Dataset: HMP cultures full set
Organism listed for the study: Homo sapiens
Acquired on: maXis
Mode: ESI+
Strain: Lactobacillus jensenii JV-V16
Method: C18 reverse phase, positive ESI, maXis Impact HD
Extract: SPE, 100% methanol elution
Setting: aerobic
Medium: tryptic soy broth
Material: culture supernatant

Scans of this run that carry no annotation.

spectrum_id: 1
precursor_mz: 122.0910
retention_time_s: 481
productMz: [103.0477,105.0636,106.0664,122.0885]
relInt: [8,100,5,34]

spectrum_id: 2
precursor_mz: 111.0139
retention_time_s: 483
productMz: [87.9968,92.9965,97.0032,98.0005,106.0117,107.0072,111.0118]
relInt: [31,11,100,8,20,18,8]

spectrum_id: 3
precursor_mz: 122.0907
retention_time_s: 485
productMz: [77.0267,105.0629,106.0671,122.0924]
relInt: [8,100,7,22]

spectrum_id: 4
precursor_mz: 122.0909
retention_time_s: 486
productMz: [79.0457,105.0626,122.0943]
relInt: [12,100,16]

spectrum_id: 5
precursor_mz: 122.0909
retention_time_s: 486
productMz: [103.0486,105.0361,105.0639,122.0888]
relInt: [10,5,100,14]

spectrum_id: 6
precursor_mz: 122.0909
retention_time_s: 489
productMz: [80.9309,103.0068,105.0637,106.0686,122.0919]
relInt: [4,3,100,10,34]

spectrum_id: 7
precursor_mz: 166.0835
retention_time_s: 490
productMz: [103.0495,107.0452,109.0663,120.0744,121.0756,125.0788,131.0451,136.9562,166.0837]
relInt: [9,5,8,100,13,8,5,5,20]

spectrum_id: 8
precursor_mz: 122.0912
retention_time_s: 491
productMz: [77.0308,79.0388,81.0253,105.0625,106.0675,122.0914]
relInt: [5,8,4,100,3,19]

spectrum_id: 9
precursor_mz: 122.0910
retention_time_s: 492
productMz: [79.0455,103.0521,105.0631,106.0637,106.9305,122.0920]
relInt: [4,17,100,5,3,15]

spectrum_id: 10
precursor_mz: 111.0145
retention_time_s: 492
productMz: [82.9369,87.9953,97.0045,98.0024,105.9915,106.0070,107.0056]
relInt: [13,82,100,10,12,60,22]

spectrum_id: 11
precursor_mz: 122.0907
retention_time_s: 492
productMz: [79.0466,105.0414,105.0639,106.0480,106.0623,122.0916]
relInt: [10,7,100,3,4,36]

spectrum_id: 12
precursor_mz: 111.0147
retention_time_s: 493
productMz: [78.9917,87.8843,87.9966,92.8965,97.0018,98.0030,102.9389,106.0098,107.0067,108.9130,109.1436]
relInt: [17,17,100,22,90,21,11,88,53,19,13]

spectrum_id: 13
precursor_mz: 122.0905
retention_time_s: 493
productMz: [79.0460,105.0632,106.0375,106.0657,122.0894]
relInt: [7,100,4,13,24]

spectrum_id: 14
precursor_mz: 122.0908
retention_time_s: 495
productMz: [103.0470,105.0631,122.0924]
relInt: [7,100,23]

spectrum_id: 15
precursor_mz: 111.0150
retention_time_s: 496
productMz: [78.9909,80.0320,87.9987,97.0031,98.0000,99.9168,100.0044,106.0088,111.0119]
relInt: [6,6,27,100,16,4,10,40,8]

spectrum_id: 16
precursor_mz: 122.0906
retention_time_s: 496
productMz: [105.0634,122.0914]
relInt: [100,46]

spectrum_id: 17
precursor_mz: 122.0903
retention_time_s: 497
productMz: [79.0450,103.0584,105.0284,105.0637,106.0676,122.0922]
relInt: [5,10,5,100,7,12]

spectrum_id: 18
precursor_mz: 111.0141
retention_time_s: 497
productMz: [78.9897,87.9978,90.9973,97.0025,98.0015,98.0816,100.0094,101.0072,106.0095]
relInt: [12,19,11,39,25,6,21,16,100]

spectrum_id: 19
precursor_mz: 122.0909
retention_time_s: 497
productMz: [95.0405,103.0472,105.0644,106.0670,122.0913]
relInt: [5,5,100,5,16]

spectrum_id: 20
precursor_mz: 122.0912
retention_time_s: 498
productMz: [83.0531,103.0462,105.0634,106.0646,122.0887]
relInt: [3,7,100,8,16]

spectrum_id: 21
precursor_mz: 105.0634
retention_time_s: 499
productMz: [79.0427,103.0477,105.0636]
relInt: [4,14,100]

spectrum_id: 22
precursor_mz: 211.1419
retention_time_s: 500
productMz: [77.0080,81.0603,81.9917,86.0890,98.0523,114.0848,121.0601,135.1133,138.1259,171.9890,183.1478,211.1410]
relInt: [8,10,9,16,6,14,7,4,6,7,12,100]

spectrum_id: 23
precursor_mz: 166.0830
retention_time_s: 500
productMz: [83.0523,105.0383,120.0739,121.0810,124.0817,125.0742,131.0430,136.0721,149.1033,166.0842]
relInt: [9,6,100,12,10,11,9,5,8,10]

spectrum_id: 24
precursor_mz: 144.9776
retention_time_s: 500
productMz: [88.0670,100.1037,121.9608,122.9630,123.9611,131.9580,144.9778]
relInt: [9,7,100,4,19,4,14]

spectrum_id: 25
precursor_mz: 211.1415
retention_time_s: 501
productMz: [86.0877,97.0942,110.0608,114.0879,121.0938,136.1257,138.1214,155.1029,167.1451,168.1408,169.0964,183.1439,184.1465,193.0849,195.0887,211.1416]
relInt: [7,15,8,6,10,9,16,6,6,12,8,8,4,9,7,100]

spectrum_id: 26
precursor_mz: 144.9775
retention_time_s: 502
productMz: [118.0604,118.0930,121.9608,124.0358,124.0758,131.9597,132.9597,144.9762]
relInt: [14,9,100,7,9,7,6,25]

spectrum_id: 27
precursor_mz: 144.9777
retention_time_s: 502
productMz: [121.9599,123.9601,131.9576,144.9759]
relInt: [100,14,14,27]

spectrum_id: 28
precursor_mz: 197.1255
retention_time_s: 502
productMz: [99.0553,124.1078,137.1261,139.1406,169.1302,170.1442,197.1257]
relInt: [8,8,12,10,12,14,100]

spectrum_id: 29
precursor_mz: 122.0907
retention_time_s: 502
productMz: [96.0460,103.0454,105.0624,106.0644]
relInt: [10,15,100,5]

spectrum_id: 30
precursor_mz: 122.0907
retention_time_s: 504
productMz: [75.9389,78.0317,79.0478,104.9762,105.0638,105.0979,106.0667,122.0921]
relInt: [4,7,4,4,100,7,10,30]

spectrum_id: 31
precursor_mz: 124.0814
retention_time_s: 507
productMz: [80.0490,83.0544,84.9522,106.0696,113.9631,121.9577,124.0813]
relInt: [2,9,3,5,7,5,100]

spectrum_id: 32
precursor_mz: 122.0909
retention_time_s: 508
productMz: [77.0314,103.0496,105.0627,122.0902]
relInt: [3,5,100,13]

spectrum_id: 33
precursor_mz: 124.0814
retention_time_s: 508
productMz: [84.9518,105.0642,106.0686,112.0342,124.0807]
relInt: [7,8,11,4,100]

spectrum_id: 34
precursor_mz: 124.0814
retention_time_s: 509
productMz: [83.0518,84.0704,105.0275,106.0650,124.0805]
relInt: [10,7,9,12,100]

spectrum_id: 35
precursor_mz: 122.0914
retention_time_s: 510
productMz: [94.0604,105.0636,106.0649,122.0897]
relInt: [5,100,5,36]

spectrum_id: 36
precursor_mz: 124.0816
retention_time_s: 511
productMz: [100.9428,106.0414,106.0679,124.0811]
relInt: [4,3,10,100]

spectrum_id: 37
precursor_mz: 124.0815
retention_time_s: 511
productMz: [83.0506,97.0713,106.0668,124.0825]
relInt: [8,4,28,100]

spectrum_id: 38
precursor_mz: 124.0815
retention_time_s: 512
productMz: [83.0526,85.0025,102.9548,106.0641,107.0560,115.9580,124.0813]
relInt: [6,2,4,15,3,4,100]

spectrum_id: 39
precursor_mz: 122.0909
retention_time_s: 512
productMz: [79.0436,103.0490,104.0559,105.0632,106.0671,122.0912]
relInt: [4,4,3,100,8,28]

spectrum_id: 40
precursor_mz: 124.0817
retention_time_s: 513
productMz: [84.0484,106.0667,124.0815]
relInt: [7,10,100]

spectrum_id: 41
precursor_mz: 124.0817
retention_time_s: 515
productMz: [83.0519,84.0750,106.0685,107.0698,124.0803]
relInt: [10,4,21,3,100]

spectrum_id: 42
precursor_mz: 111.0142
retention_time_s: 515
productMz: [87.9992,97.0030,98.0008,100.0090,101.0084,105.0120,106.0052,107.0067,108.9566]
relInt: [16,100,24,29,11,12,29,9,5]

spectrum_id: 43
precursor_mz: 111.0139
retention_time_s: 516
productMz: [87.9993,88.0895,88.9927,89.0470,97.0033,97.9985,99.0149,106.0091,109.0092]
relInt: [14,8,9,4,100,13,9,53,6]

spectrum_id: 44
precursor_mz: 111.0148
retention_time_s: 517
productMz: [87.9962,97.0007,98.0014,100.0051,106.0083]
relInt: [82,70,34,21,100]

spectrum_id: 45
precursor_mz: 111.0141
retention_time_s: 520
productMz: [87.9973,88.9945,97.0029,97.0397,101.0041,106.0062,107.0069,109.0124]
relInt: [38,27,100,12,9,59,12,10]

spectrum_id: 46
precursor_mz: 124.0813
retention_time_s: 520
productMz: [83.0650,106.0689,108.0403,124.0819]
relInt: [3,9,3,100]

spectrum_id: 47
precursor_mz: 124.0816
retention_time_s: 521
productMz: [82.0591,95.0515,96.0340,105.9442,122.0902,124.0807]
relInt: [4,3,5,4,3,100]

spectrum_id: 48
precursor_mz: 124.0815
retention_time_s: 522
productMz: [80.0436,83.0533,106.0692,107.0576,124.0812]
relInt: [2,3,4,5,100]

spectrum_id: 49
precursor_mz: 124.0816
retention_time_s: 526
productMz: [79.0430,106.0661,124.0817]
relInt: [4,11,100]

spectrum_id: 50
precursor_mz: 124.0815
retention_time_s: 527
productMz: [78.0275,83.0543,107.0730,124.0818]
relInt: [7,11,4,100]

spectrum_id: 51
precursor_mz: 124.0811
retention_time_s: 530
productMz: [99.9967,106.0677,107.0684,115.9589,124.0830]
relInt: [5,18,5,4,100]
